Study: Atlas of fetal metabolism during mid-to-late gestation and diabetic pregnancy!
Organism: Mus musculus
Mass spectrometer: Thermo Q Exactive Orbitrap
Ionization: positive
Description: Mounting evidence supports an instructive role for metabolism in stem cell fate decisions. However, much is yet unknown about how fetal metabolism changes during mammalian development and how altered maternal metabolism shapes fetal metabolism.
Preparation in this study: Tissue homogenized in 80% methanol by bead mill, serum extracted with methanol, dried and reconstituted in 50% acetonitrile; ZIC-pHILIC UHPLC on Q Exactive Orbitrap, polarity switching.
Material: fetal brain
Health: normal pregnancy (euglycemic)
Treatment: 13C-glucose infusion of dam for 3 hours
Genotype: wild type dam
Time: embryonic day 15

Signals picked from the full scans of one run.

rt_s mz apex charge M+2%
1081 308.884 2.7e4 - -
1081 374.855 1.8e4 - -
1081 402.014 1.4e4 - -
1081 266.896 1.3e4 - -
1081 334.872 9.6e3 - -
1081 424.021 8.2e3 - -
1081 480.818 7.7e3 - -
1081 331.001 6.1e3 - -
1081 191.127 4.0e3 - -
1084 158.165 2.1e5 1 -
1084 464.842 3.1e4 - -
1084 312.906 2.6e4 - -
1084 378.878 2.2e4 - -
1084 356.896 1.8e4 - -
1084 530.812 1.8e4 1 -
1084 414.848 1.4e4 - -
1084 286.927 1.3e4 - -
1084 636.777 1.3e4 - -
1084 570.807 1.2e4 - -
1084 546.790 8.1e3 - -
1084 440.876 6.9e3 - -
1088 444.849 1.4e4 - -
1091 615.795 7.3e3 - -
1091 421.320 6.2e3 - -
1091 484.842 5.6e3 - -
1094 72.081 7.2e4 - -
1094 676.808 4.3e4 - -
1094 769.808 3.5e4 - -
1094 508.844 3.5e4 - -
1094 559.853 1.9e4 - -
1094 780.799 1.8e4 - -
1094 612.835 1.6e4 - -
1094 405.198 1.3e4 - -
1094 948.762 1.2e4 - -
1094 791.789 1.1e4 - -
1094 928.754 1.0e4 - -
1094 804.754 9.5e3 - -
1094 770.309 8.9e3 - -
1094 938.274 8.0e3 - -
1094 927.283 6.7e3 2 -
1094 300.201 5.7e3 - -
1094 678.785 5.6e3 - -
1098 632.844 1.2e5 1 -
1098 548.863 9.9e4 1 -
1098 486.863 9.6e4 1 -
1098 800.808 9.2e4 1 -
1098 380.873 8.0e4 - -
1098 570.844 7.9e4 - -
1098 424.862 7.9e4 - -
1098 884.791 7.3e4 1 -
1098 446.844 7.0e4 - -
1098 674.835 5.7e4 - -
1098 663.845 4.4e4 - -
1098 705.836 4.3e4 - -
1098 738.808 4.3e4 - -
1098 643.835 3.9e4 - -
1098 727.817 3.9e4 - -
1098 747.827 3.7e4 - -
1098 685.826 3.7e4 - -
1098 590.853 3.7e4 - -
1098 853.790 3.4e4 - -
1098 142.005 3.2e4 - -
1098 811.799 3.1e4 - -
1098 601.844 3.1e4 - -
1098 926.782 3.0e4 1 -
1098 261.120 2.8e4 - -
1098 552.808 2.7e4 - -
1098 937.773 2.7e4 - -
1098 698.790 2.7e4 - -
1098 789.818 2.5e4 - -
1098 530.828 2.1e4 - -
1098 979.764 2.0e4 - -
1098 696.817 1.9e4 - -
1098 579.862 1.9e4 - -
1098 358.891 1.8e4 - -
1098 760.790 1.7e4 - -
1098 946.791 1.7e4 - -
1098 864.781 1.7e4 - -
1098 636.792 1.7e4 - -
1098 862.809 1.6e4 - -
1098 665.817 1.5e4 - -
1098 759.319 1.5e4 - -
1098 990.755 1.4e4 - -
1098 717.328 1.3e4 2 -
1098 782.773 1.3e4 - -
1098 833.779 1.1e4 - -
1098 917.763 1.1e4 - -
1098 168.969 1.1e4 - -
1098 801.310 1.1e4 2 -
1098 843.300 1.1e4 - -
1098 528.853 1.0e4 - -
1098 844.771 1.0e4 - -
1098 517.863 9.6e3 - -
1098 885.292 9.5e3 2 -
1098 165.011 9.5e3 - -
1098 720.772 9.2e3 - -
1098 581.834 9.0e3 - -
1098 539.843 8.9e3 - -
1098 633.346 8.8e3 2 -
1098 686.328 8.6e3 - -
1098 706.337 8.1e3 - -
1098 957.783 8.1e3 - -
1098 854.291 7.9e3 - -
1098 812.300 6.8e3 - -
1098 314.901 6.3e3 - -
1098 70.316 5.2e3 - -
1101 380.898 1.8e5 1 -
1101 274.935 1.7e5 - -
1101 340.880 1.5e5 - -
1101 526.881 1.5e5 1 4
1101 402.880 1.2e5 1 -
1101 716.826 1.2e5 1 -
1101 358.917 1.1e5 - -
1101 212.935 7.6e4 - -
1101 464.881 7.5e4 - -
1101 252.927 7.1e4 - -
1101 654.826 6.7e4 1 -
1101 610.863 6.2e4 - -
1101 694.844 5.5e4 - -
1101 758.817 5.0e4 - -
1101 968.773 4.5e4 - -
1101 842.800 4.0e4 - -
1101 592.826 3.7e4 - -
1101 208.938 3.7e4 - -
1101 822.790 3.6e4 - -
1101 778.827 3.5e4 - -
1101 906.772 3.5e4 - -
1101 442.899 3.3e4 - -
1101 621.854 3.2e4 - -
1101 486.836 2.8e4 - -
1101 614.809 2.7e4 - -
1101 895.781 2.7e4 - -
1101 147.997 1.9e4 - -
1101 216.065 1.9e4 - -
1101 128.957 1.7e4 - -
1101 873.800 1.7e4 - -
1101 831.809 1.6e4 - -
1101 915.792 1.4e4 - -
1101 128.914 1.4e4 - -
1101 257.098 1.3e4 - -
1101 675.337 1.1e4 - -
1101 168.938 1.1e4 - -
1101 707.807 1.0e4 - -
1101 749.798 1.0e4 - -
1101 623.826 1.0e4 - -
1101 875.771 9.7e3 - -
1101 128.947 9.5e3 - -
1101 728.318 9.4e3 - -
1101 104.008 8.7e3 - -
1101 664.346 8.4e3 - -
1101 658.772 7.0e3 - -
1101 118.005 6.5e3 - -
1105 106.971 2.1e5 - -
1105 235.079 3.6e4 - -
1105 105.042 2.5e4 - -
1105 143.984 1.1e4 - -
1105 903.768 8.1e3 - -
1108 128.937 3.0e4 - -
1108 128.969 2.6e4 - -
1108 724.813 1.9e4 - -
1108 682.822 1.7e4 - -
1108 640.831 1.7e4 - -
1108 808.795 1.5e4 - -
1108 766.804 1.4e4 - -
1108 861.777 1.3e4 - -
1108 850.786 1.2e4 - -
1108 693.812 1.2e4 - -
1108 777.794 1.2e4 - -
1108 598.840 1.1e4 - -
1111 648.818 3.4e4 - -
1111 732.800 3.3e4 - -
1111 564.836 3.0e4 - -
1111 396.846 2.7e4 - -
1111 502.836 2.5e4 - -
1111 462.818 1.8e4 - -
1111 212.135 9.2e3 - -
1115 250.890 1.8e5 - -
1115 312.890 9.0e4 - -
1115 334.872 8.5e4 - -
1115 290.883 8.0e4 - -
1115 356.854 4.6e4 - -
1115 396.872 4.5e4 - -
1115 542.854 4.5e4 - -
1115 418.854 3.2e4 - -
1115 186.917 2.9e4 - -
1115 374.890 2.1e4 - -
1115 268.901 2.0e4 - -
1115 480.854 1.9e4 - -
1115 626.836 1.5e4 - -
1115 224.911 1.5e4 - -
1115 252.889 1.3e4 - -
1118 350.846 5.6e4 - -
1118 306.856 5.2e4 - -
1118 412.846 3.7e4 - -
1118 290.909 3.2e4 - -
1118 228.909 3.1e4 - -
1118 84.911 1.6e4 - -
1118 86.909 8.1e3 - -
1122 266.864 1.4e5 - -
1122 328.864 6.6e4 - -
1122 366.820 4.7e4 - -
1122 322.830 4.0e4 - -
1122 428.820 3.9e4 - -
1122 574.802 3.4e4 - -
1122 612.758 2.8e4 - -
1122 268.862 2.0e4 - -
1122 272.032 1.9e4 - -
1122 390.864 1.6e4 - -
1122 528.776 1.6e4 - -
1122 136.946 9.6e3 - -
1122 228.006 7.4e3 - -
1125 202.891 5.4e4 - -
1125 306.882 4.3e4 - -
1125 590.776 3.9e4 - -
1125 628.731 2.7e4 - -
1125 160.924 2.4e4 - -
1125 728.687 2.3e4 - -
1125 828.641 1.4e4 - -
1125 466.776 1.2e4 - -
1125 690.731 1.1e4 - -
1125 124.943 1.0e4 - -
1125 766.642 1.0e4 - -
1129 282.838 1.7e5 - -
1129 122.945 1.3e5 - -
1129 344.838 8.2e4 - -
1129 606.750 5.5e4 - -
1129 382.794 4.6e4 - -
1129 444.794 4.6e4 - -
1129 80.954 4.6e4 - -
1129 244.882 4.0e4 - -
1129 284.836 3.4e4 - -
1129 338.804 3.3e4 - -
1129 406.839 2.5e4 - -
1129 506.794 2.4e4 - -
1129 544.750 2.3e4 - -
1129 160.894 2.2e4 - -
1129 346.836 2.2e4 - -
1129 94.919 2.2e4 - -
1129 608.748 2.2e4 - -
1129 646.704 1.9e4 - -
1129 384.792 1.4e4 - -
1129 806.661 1.4e4 - -
1129 928.598 1.4e4 - -
1129 446.792 1.3e4 - -
1129 682.660 1.2e4 - -
1129 160.892 1.2e4 - -
1129 653.691 1.1e4 - -
1129 160.955 1.0e4 - -
1129 546.748 9.7e3 - -
1129 178.902 9.6e3 - -
1129 340.802 7.9e3 - -
1132 644.706 4.1e4 - -
1132 744.661 3.0e4 1 58
1132 160.908 2.4e4 - -
1132 844.617 2.1e4 - -
1132 706.705 1.9e4 - -
1132 290.003 1.6e4 - -
1132 380.782 1.4e4 - -
1132 420.750 1.3e4 - -
1132 482.750 1.3e4 - -
1132 176.937 1.2e4 - -
1132 846.615 1.2e4 - -
1132 582.705 1.1e4 - -
1132 683.692 1.1e4 - -
1132 708.704 8.9e3 - -
1132 733.669 7.8e3 - -
1132 633.714 7.7e3 - -
1132 664.677 7.1e3 - -
1135 360.812 1.8e5 - -
1135 322.856 1.6e5 - -
1135 238.875 1.6e5 - -
1135 460.768 9.0e4 - -
1135 300.810 8.6e4 - -
1135 422.812 6.0e4 - -
1135 660.679 5.8e4 1 52
1135 522.768 5.7e4 - -
1135 262.854 5.5e4 - -
1135 398.768 5.3e4 - -
1135 362.810 5.2e4 - -
1135 176.849 5.1e4 - -
1135 176.867 4.3e4 - -
1135 354.778 3.9e4 - -
1135 240.873 3.5e4 - -
1135 94.920 3.4e4 - -
1135 324.854 3.4e4 - -
1135 370.752 3.0e4 - -
1135 722.679 2.9e4 - -
1135 421.171 2.8e4 - -
1135 524.766 2.6e4 - -
1135 94.905 2.4e4 - -
1135 176.902 2.3e4 - -
1135 822.635 2.2e4 - -
1135 98.926 2.2e4 - -
1135 94.926 2.0e4 - -
1135 94.933 2.0e4 - -
1135 94.954 2.0e4 - -
1135 164.897 2.0e4 - -
1135 424.810 1.9e4 - -
1135 94.941 1.8e4 - -
1135 222.901 1.7e4 - -
1135 176.891 1.6e4 - -
1135 740.652 1.5e4 - -
1135 280.826 1.5e4 - -
1135 598.679 1.5e4 - -
1135 782.615 1.4e4 - -
1135 498.724 1.4e4 - -
1135 724.678 1.3e4 1 83
1135 245.978 1.3e4 - -
1135 734.668 1.2e4 - -
1135 711.655 1.2e4 - -
1135 250.007 1.1e4 - -
1135 178.847 1.1e4 - -
1135 611.701 1.1e4 - -
1135 719.642 9.9e3 - -
1135 318.782 9.7e3 - -
1135 591.723 9.1e3 - -
1135 351.130 9.0e3 - -
1135 200.920 9.0e3 - -
1135 139.977 8.8e3 - -
1135 808.658 8.6e3 - -
1135 684.691 8.2e3 - -
1135 882.570 7.7e3 - -
1135 629.678 7.7e3 - -
1135 180.985 7.6e3 - -
1135 630.677 7.5e3 - -
1135 634.713 7.5e3 - -
1135 81.988 7.4e3 - -
1135 569.709 7.3e3 - -
1135 580.698 6.9e3 - -
1135 138.901 6.8e3 - -
1135 78.948 6.7e3 - -
1135 228.885 6.7e3 - -
1139 314.786 2.1e5 - -
1139 438.786 1.1e5 - -
1139 180.871 9.9e4 - -
1139 622.724 9.2e4 1 41
1139 243.979 9.1e4 - -
1139 476.742 9.0e4 - -
1139 234.839 8.9e4 - -
1139 378.784 7.5e4 - -
1139 277.093 7.4e4 1 15
1139 316.784 7.0e4 - -
1139 638.697 6.9e4 - -
1139 79.990 6.7e4 - -
1139 538.742 6.5e4 - -
1139 198.922 5.8e4 - -
1139 414.742 4.3e4 - -
1139 760.635 4.1e4 1 56
1139 137.980 3.9e4 - -
1139 560.724 3.9e4 - -
1139 440.784 3.8e4 - -
1139 640.696 3.7e4 1 47
1139 478.740 3.6e4 - -
1139 462.766 3.5e4 - -
1139 676.653 3.1e4 - -
1139 540.740 2.9e4 - -
1139 576.697 2.6e4 - -
1139 738.652 2.5e4 - -
1139 400.766 2.0e4 - -
1139 860.591 1.8e4 - -
1139 273.072 1.7e4 - -
1139 416.740 1.7e4 - -
1139 862.590 1.7e4 - -
1139 160.895 1.6e4 - -
1139 800.587 1.6e4 - -
1139 356.776 1.5e4 - -
1139 776.609 1.4e4 - -
1139 876.565 1.4e4 - -
1139 742.655 1.3e4 - -
1139 372.750 1.2e4 - -
1139 798.590 1.2e4 - -
1139 198.898 1.2e4 - -
1139 626.722 1.1e4 - -
1139 700.665 1.1e4 - -
1139 618.688 1.1e4 - -
1139 649.688 1.0e4 - -
1139 650.688 1.0e4 - -
1139 351.097 9.5e3 - -
1139 962.545 9.2e3 - -
1139 784.613 8.9e3 - -
1139 260.898 8.7e3 - -
1139 220.863 8.3e3 - -
1139 718.643 8.3e3 - -
1139 302.808 8.1e3 - -
1139 864.590 7.9e3 - -
1139 852.603 7.9e3 - -
1139 803.624 7.5e3 - -
1142 288.005 1.1e5 1 -
1142 232.039 5.2e4 - -
1142 176.899 3.7e4 - -
1142 94.939 2.8e4 - -
1142 153.957 2.4e4 - -
1142 160.921 1.9e4 - -
1142 562.722 1.7e4 - -
1142 578.695 1.6e4 - -
1142 778.607 1.5e4 - -
1142 838.610 1.4e4 - -
1142 157.979 1.4e4 - -
1142 842.611 1.4e4 - -
1142 691.679 1.4e4 - -
